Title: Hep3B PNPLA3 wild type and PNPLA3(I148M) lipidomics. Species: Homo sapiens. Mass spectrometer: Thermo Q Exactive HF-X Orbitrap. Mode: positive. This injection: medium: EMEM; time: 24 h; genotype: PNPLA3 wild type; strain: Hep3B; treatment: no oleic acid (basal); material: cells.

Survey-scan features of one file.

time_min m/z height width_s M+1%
12.93 807.5715 9.5e5 3 -
12.95 810.5110 2.1e6 9 -
12.95 864.5746 1.9e6 7 -
12.95 804.8869 9.7e5 5 -
12.96 1512.0993 6.3e6 7 97
12.96 1554.1468 6.0e6 16 100
12.96 1486.0823 4.2e6 7 83
12.96 986.8858 2.7e6 14 -
12.96 817.3889 1.5e6 11 -
12.96 1551.1166 1.5e6 5 -
12.96 909.6233 8.9e5 8 -
12.97 1000.9001 2.7e6 7 -
12.97 1557.1552 1.2e6 17 -
12.99 1502.1157 2.9e6 11 76
12.99 1005.8566 2.8e6 9 70
12.99 1916.3896 1.4e6 10 185
12.99 1027.9131 1.0e6 6 -
13.00 579.5346 4.7e6 8 43
13.00 908.6215 1.8e6 10 -
13.00 768.3774 1.5e6 8 -
13.00 774.5612 8.2e5 12 -
13.02 1919.8752 1.6e6 5 272
13.02 1517.1317 1.4e6 12 -
13.02 852.5069 1.4e6 8 -
13.02 1941.8948 1.2e6 7 -
13.02 1941.4014 1.1e6 7 -
13.02 632.5689 1.0e6 10 -
13.02 341.3046 8.5e5 13 -
13.02 1021.8282 7.3e5 7 -
13.03 774.8186 4.9e6 10 -
13.03 762.3621 4.8e6 10 -
13.03 1931.3725 2.5e6 5 72
13.03 1931.8749 2.4e6 6 53
13.03 775.8344 2.3e6 10 -
13.03 806.5058 2.2e6 10 47
13.03 1547.5945 1.5e6 6 106
13.03 1536.6005 1.3e6 6 -
13.03 202.6512 5.8e5 12 -
13.05 1558.0934 5.7e6 10 95
13.05 763.3535 2.3e6 9 -
13.05 1545.1084 1.5e6 8 -
13.05 1605.1639 1.0e6 15 -
13.06 783.6373 1.1e6 14 -
13.06 534.5239 9.4e5 7 -
13.06 302.7891 8.3e5 10 -
13.08 1550.1180 9.6e5 8 -
13.08 864.5760 6.4e5 5 -
13.09 820.5853 2.0e6 7 -
13.09 1604.1597 1.3e6 14 -
13.10 1562.1148 5.6e6 7 117
13.10 828.5731 1.9e6 10 60
13.10 777.5636 1.7e6 10 -
13.10 1516.1272 1.4e6 14 -
13.10 1584.1127 9.0e5 10 134
13.10 732.5878 7.2e5 8 -
13.10 759.6322 6.0e5 11 -
13.12 733.6208 5.0e6 14 38
13.12 653.5494 2.9e6 6 51
13.12 540.5344 1.4e6 7 52
13.12 816.5511 1.4e6 5 -
13.12 848.5558 9.8e5 7 -
13.12 1582.1662 9.1e5 5 -
13.12 1588.1306 8.7e5 4 -
13.13 684.5557 5.0e6 8 51
13.13 1576.1243 9.5e5 8 -
13.13 641.5135 8.2e5 7 -
13.15 663.4953 1.3e6 5 67
13.15 339.2891 7.7e5 11 -
13.15 679.4695 7.3e5 6 -
13.15 740.5207 5.7e5 7 -
13.15 721.5537 5.1e5 9 -
13.16 832.5821 5.6e6 19 55
13.16 858.5977 1.1e6 17 -
13.16 703.5737 9.8e5 37 -
13.16 1509.1654 5.9e5 6 -
13.18 798.5408 2.1e6 23 78
13.18 812.5434 1.8e6 48 48
13.18 815.6256 1.6e6 18 -
13.18 751.5943 1.5e6 16 -
13.18 859.6012 9.8e5 10 -
13.19 706.5380 3.2e6 43 -
13.19 538.5386 7.5e5 25 -
13.19 1596.1924 7.1e5 13 94
13.21 816.5748 2.5e6 23 52
13.21 781.5559 9.0e5 54 -
13.21 850.5587 8.1e5 11 -
13.22 550.6282 4.6e6 7 37
13.22 824.5564 2.4e6 18 -
13.22 786.5321 2.0e6 15 44
13.22 760.6664 1.9e6 15 -
13.22 1546.1792 1.7e6 16 108
13.22 600.4677 1.4e6 394 -
13.22 1552.1284 9.8e5 7 72
13.22 552.5066 7.8e5 8 -
13.22 730.5370 5.5e5 18 -
13.24 786.4906 9.1e5 13 -
13.24 882.6063 8.6e5 5 -
13.24 1515.1193 8.1e5 6 -
13.24 821.5886 7.6e5 9 70
13.24 1534.0907 6.1e5 8 99
13.24 412.7770 4.9e5 10 -
13.25 313.2733 3.0e6 9 21
13.25 786.6669 1.8e6 22 50
13.25 760.6475 1.5e6 5 -
13.25 1573.1986 1.2e6 15 -
13.26 753.5490 4.8e6 6 47
13.26 1488.0998 4.4e6 5 79
13.26 1531.1509 3.1e6 9 48
13.26 809.6505 2.9e6 14 -
13.26 1504.1306 2.7e6 8 90
13.26 786.6859 2.6e6 19 51
13.26 551.5033 2.1e6 7 -
13.26 566.5501 1.6e6 6 42
13.26 282.2789 1.5e6 9 -
13.26 1478.1152 9.3e5 9 -
13.26 1510.0821 8.0e5 4 -
13.26 752.5598 8.0e5 8 -
13.26 1335.8514 7.9e5 6 -
13.26 527.4345 7.6e5 77 -
13.26 1494.1427 5.1e5 11 -
13.28 790.6125 1.4e6 16 -
13.28 1483.9073 1.3e6 7 -
13.28 1148.7676 7.5e5 6 -
13.28 1526.1121 7.0e5 10 -
13.28 865.5781 5.7e5 6 -
13.30 214.4320 1.2e6 5 -
13.30 838.5571 8.0e5 45 -
13.30 738.6475 6.1e5 11 -
13.31 840.5745 3.1e6 12 53
13.31 786.5149 2.3e6 18 53
13.31 825.5594 1.5e6 17 48
13.31 793.0919 1.5e6 6 -
13.31 810.6494 1.2e6 12 -
13.31 1492.1277 7.9e5 4 -
13.31 781.1797 7.0e5 15 -
13.31 794.1061 6.9e5 17 -
13.31 796.0759 6.7e5 16 -
13.31 767.7704 4.8e5 3 -
13.32 779.5641 1.5e6 10 -
13.32 1482.9029 1.2e6 6 -
13.32 341.3048 6.7e5 8 -
13.32 1484.9086 6.0e5 3 -
13.34 780.1878 1.2e6 24 -
13.35 631.5655 4.8e6 6 39
13.35 830.6377 1.6e6 18 59
13.35 804.6217 1.2e6 22 -
13.35 876.5694 8.1e5 13 -
13.35 944.5570 5.8e5 10 -
13.35 918.5405 5.2e5 13 -
13.37 908.6214 4.1e6 7 53
13.37 818.6055 1.8e6 14 -
13.37 799.6027 1.6e6 21 -
13.37 891.5952 1.5e6 7 76
13.37 771.6361 1.2e6 13 45
13.37 913.5772 6.2e5 8 68
13.38 1279.8247 3.1e6 6 74
13.40 780.5520 1.6e6 59 -
13.40 688.5203 9.1e5 192 -
13.40 1028.9173 8.8e5 10 -
13.41 819.6079 9.5e5 17 -
13.43 1349.0577 1.2e6 6 90
13.43 615.5343 5.5e5 9 -
13.44 691.5266 1.1e6 6 -
13.44 829.6788 6.9e5 12 -
13.44 1106.7544 4.9e5 8 97
13.46 579.4382 4.1e6 6 39
13.46 806.5676 2.3e6 15 59
13.46 1323.0418 7.4e5 8 123
13.46 708.5059 5.4e5 5 -
13.47 686.5743 1.4e6 6 58
13.47 1119.9137 1.1e6 5 59
13.47 1309.8350 7.7e5 5 72
13.47 1099.9876 7.4e5 5 -
13.47 1326.8616 4.9e5 5 52
13.49 558.5089 4.8e6 6 44
13.49 523.4718 2.9e6 6 38
13.49 825.6181 1.2e6 26 35
13.49 1098.9847 5.8e5 4 -
13.50 745.6214 5.6e6 17 43
13.50 1129.9553 5.3e6 6 70
13.50 285.2421 3.2e6 8 21
13.50 644.4940 1.0e6 388 -
13.50 1145.9298 5.8e5 4 61
13.50 1124.9988 5.4e5 5 74
13.52 848.6166 9.7e5 15 53
13.52 986.7125 6.3e5 6 -
13.54 1376.0762 4.9e5 23 -
13.55 723.5100 7.1e5 80 -
13.55 408.3679 4.8e5 18 -
13.56 605.4538 5.3e6 9 41
13.56 549.4873 4.8e6 9 37
13.56 1080.7395 2.6e6 8 51
13.56 672.5253 9.1e5 373 -
13.56 1171.9440 6.5e5 8 54
13.56 688.5504 5.7e5 6 -
13.58 1155.9706 6.0e6 7 75
13.58 655.4693 5.1e6 7 42
13.58 862.6309 2.9e6 16 49
13.58 1205.9864 2.5e6 6 81
13.58 361.2733 1.3e6 7 37
13.58 287.2366 8.3e5 6 -
13.58 651.4504 5.7e5 6 -
13.58 846.6001 5.3e5 7 -
13.58 599.5032 5.0e5 7 -
13.59 820.5835 4.6e6 7 57
13.59 617.5134 2.7e6 5 42
13.59 1253.8092 8.0e5 6 77
13.59 1151.0138 7.0e5 7 99
13.59 804.5738 4.7e5 19 -
13.59 269.2259 4.7e5 5 -
13.61 311.2577 6.4e6 8 18
13.61 339.2891 5.0e6 11 21
13.61 777.6095 2.8e6 24 -
13.61 1232.0014 2.6e6 7 76
13.61 643.5289 2.2e6 10 45
13.61 934.6375 1.4e6 5 46
13.61 556.4415 1.3e6 398 -
13.61 751.5935 1.2e6 15 -
13.61 483.4083 5.6e5 67 -
13.63 1181.9863 4.9e6 11 86
13.63 681.4845 3.9e6 13 42
13.63 1177.0297 6.2e5 7 -
13.64 797.6529 3.0e6 20 59
13.64 524.5398 1.6e6 6 45
13.64 1133.7746 1.2e6 8 62
13.64 1197.9612 6.8e5 7 70
13.64 593.5132 6.6e5 8 -
13.64 653.5498 5.7e5 8 39
13.64 1363.0734 5.1e5 13 97
13.66 744.5899 6.3e6 21 -
13.66 631.4695 5.5e6 8 40
13.66 718.5739 4.9e6 20 50
13.66 1208.0010 3.3e6 7 76
13.66 575.5029 3.2e6 8 48
13.66 1258.0181 1.4e6 6 99
13.66 774.5173 7.8e5 15 -
13.66 755.5389 6.1e5 15 -
13.66 778.6115 5.8e5 19 -
13.66 1556.1601 5.4e5 7 80
13.66 1530.1445 5.2e5 9 93
13.66 780.9419 5.0e5 23 -
13.66 768.3351 4.7e5 24 -
13.67 629.5501 4.3e6 7 42
13.67 702.5397 2.3e6 21 48
13.67 591.5338 1.5e6 12 38
13.67 1540.1331 9.2e5 5 119
13.67 1544.1620 7.8e5 8 89
13.67 1566.1405 4.8e5 10 -
13.68 792.5505 3.8e6 10 53
13.68 1132.7707 1.8e6 7 -
13.68 841.6410 7.4e5 16 -
13.68 1375.0725 6.6e5 15 -
13.68 1582.1756 5.7e5 7 107
13.68 1149.7967 5.1e5 6 -
13.68 1484.9389 5.1e5 6 -
13.68 1427.1029 5.0e5 7 78
13.68 1502.1158 4.9e5 8 114
13.68 394.3524 4.7e5 60 -
13.70 728.5585 1.5e6 10 44
13.70 860.6133 1.4e6 18 -
13.70 858.5978 6.1e5 15 72
13.70 851.6338 6.1e5 15 -
13.70 1389.0893 5.0e5 11 107
13.72 686.5729 3.1e6 8 51
13.72 754.5349 1.5e6 12 -
13.72 669.5456 4.9e5 9 -
13.72 557.4452 4.7e5 65 -
13.75 840.6376 2.8e6 21 -
13.75 691.5267 2.6e6 8 51
13.75 745.5926 2.5e6 19 -
13.75 707.4964 1.1e6 13 69
13.75 861.6168 8.5e5 13 -
13.75 774.6670 6.4e5 15 -
13.75 717.6126 5.6e5 61 -
13.76 850.6319 1.2e6 20 -
13.76 856.6528 5.0e5 13 55
13.76 818.6395 4.7e5 19 -
13.78 712.5869 6.8e5 6 50
13.78 850.5700 5.9e5 15 -
13.78 717.5439 5.1e5 7 -
13.79 822.5969 2.8e6 19 62
13.79 1263.8295 1.3e6 6 83
13.81 772.6406 6.6e5 15 -
13.81 1007.8637 5.9e5 17 -
13.84 774.5350 8.3e5 15 -
13.85 804.5497 5.5e5 7 -
13.85 890.6363 4.8e5 8 78
13.87 771.6371 1.0e6 31 -
13.87 970.7188 7.7e5 7 66
13.87 1482.9025 6.7e5 6 86
13.88 571.4608 8.1e5 255 -
13.88 338.3415 6.5e5 57 -
13.90 794.6056 3.0e6 19 56
13.90 1106.7555 2.2e6 7 70
13.90 842.5905 1.9e6 12 53
13.90 610.5851 1.9e6 7 36
13.90 820.6224 1.9e6 31 52
13.90 1457.9197 8.6e5 7 75
13.90 604.5062 8.2e5 7 40
13.90 530.5292 5.4e5 7 45
13.90 641.5489 5.2e5 8 -
13.90 264.2684 5.2e5 7 -
13.90 1440.8914 4.9e5 7 106
13.90 1123.7813 4.8e5 7 76
13.91 824.6155 3.0e6 17 54
13.91 1181.0394 2.3e6 5 68
13.91 778.5745 2.3e6 7 51
13.91 868.6059 1.4e6 12 56
13.93 631.4695 5.0e6 6 42
13.93 337.2734 3.4e6 7 16
13.93 1207.9974 2.6e6 6 72
13.93 313.2735 2.5e6 6 20
13.93 274.2738 2.4e6 65 -
13.93 575.5030 2.0e6 6 44
13.93 902.8166 9.1e5 5 76
13.93 1207.0558 8.7e5 6 48
13.93 876.8007 8.6e5 4 -
13.95 601.5188 1.4e6 8 42
13.95 619.5294 6.6e5 6 47
13.96 657.4852 4.1e6 7 36
13.96 1234.0183 2.2e6 7 79
13.96 339.2892 1.5e6 8 -
13.96 1279.8251 9.1e5 6 59
13.97 720.5894 4.7e6 27 -
13.97 1260.0340 9.2e5 6 89
13.97 663.5663 6.4e5 6 -
13.99 352.2455 7.5e5 39 -
14.00 271.1514 1.0e6 27 -
14.00 601.4716 4.7e5 46 -
14.00 1254.8401 4.7e5 7 99
14.02 1237.8143 2.9e6 6 63
14.02 748.6140 1.1e6 20 -
14.02 1011.9057 1.1e6 17 69
14.02 1259.7954 6.5e5 6 75
14.02 246.2426 5.5e5 40 -
14.04 707.6053 1.8e6 44 52
14.04 1027.9123 1.5e6 33 84
14.05 723.6015 4.1e6 36 45
14.05 721.5925 2.1e6 26 28
14.05 290.2688 5.6e5 53 -
14.07 745.6557 4.6e6 32 41
14.07 729.6610 2.3e6 33 41
14.07 725.6870 7.2e5 33 64
14.07 759.6729 6.0e5 20 -
14.08 944.7026 6.7e5 7 73
14.10 691.5270 1.5e6 10 61
14.10 686.5747 1.4e6 10 53
14.10 708.5044 5.5e5 13 36
14.12 818.5663 2.0e6 6 49
14.12 641.5973 1.3e6 15 44
14.12 658.6245 9.0e5 14 46
14.13 658.5098 1.6e6 449 -
14.13 655.5654 1.1e6 7 43
14.13 768.5881 7.5e5 27 -
14.13 275.2773 4.8e5 63 -
14.15 846.5999 1.8e6 8 66
14.15 717.5428 9.5e5 8 -
14.15 631.4695 6.1e5 8 -
14.15 773.6247 6.1e5 21 -
14.15 910.6363 5.9e5 9 52
14.15 640.5627 5.3e5 7 50
14.16 712.5873 8.5e5 8 55
14.17 814.5302 4.9e5 6 52
14.19 792.5506 2.9e6 8 51
14.19 629.5499 2.3e6 7 46
14.19 772.6210 1.4e6 28 -
14.19 888.6464 8.5e5 17 -
14.19 866.2010 6.4e5 10 76
14.19 663.6392 5.2e5 62 -
14.19 769.5914 5.0e5 25 -
14.19 1353.8611 4.9e5 7 109
14.21 827.6338 8.8e5 36 -
14.21 1120.7710 6.9e5 6 75
14.21 861.6176 5.2e5 16 -
14.22 739.5724 5.2e5 44 38
14.22 848.6127 4.9e5 14 -
14.24 614.5477 4.3e6 6 40
14.24 630.5218 5.3e5 6 45
14.25 574.5553 3.9e6 7 45
14.25 592.5658 3.8e6 7 41
14.25 890.6630 1.0e6 13 55
14.25 636.6025 1.0e6 6 40
14.27 665.5113 2.9e6 6 49
14.27 660.5559 2.1e6 7 54
14.27 468.3893 7.6e5 360 -
14.27 682.4882 6.6e5 8 -
14.27 1202.0985 6.1e5 4 98
14.27 889.6507 5.8e5 13 -
14.28 384.3256 6.2e5 60 -
14.30 1229.0621 1.3e6 5 71
14.30 593.4537 4.8e5 5 -
14.31 641.5111 5.6e6 7 55
14.31 636.5557 4.9e6 6 38
14.31 796.6210 4.4e6 17 56
14.31 1198.0891 4.0e6 6 81
14.31 626.5133 3.7e6 6 39
14.31 570.5467 2.3e6 6 33
14.31 657.4851 2.3e6 7 31
14.31 299.2578 2.1e6 6 24
14.31 346.3329 2.0e6 6 32
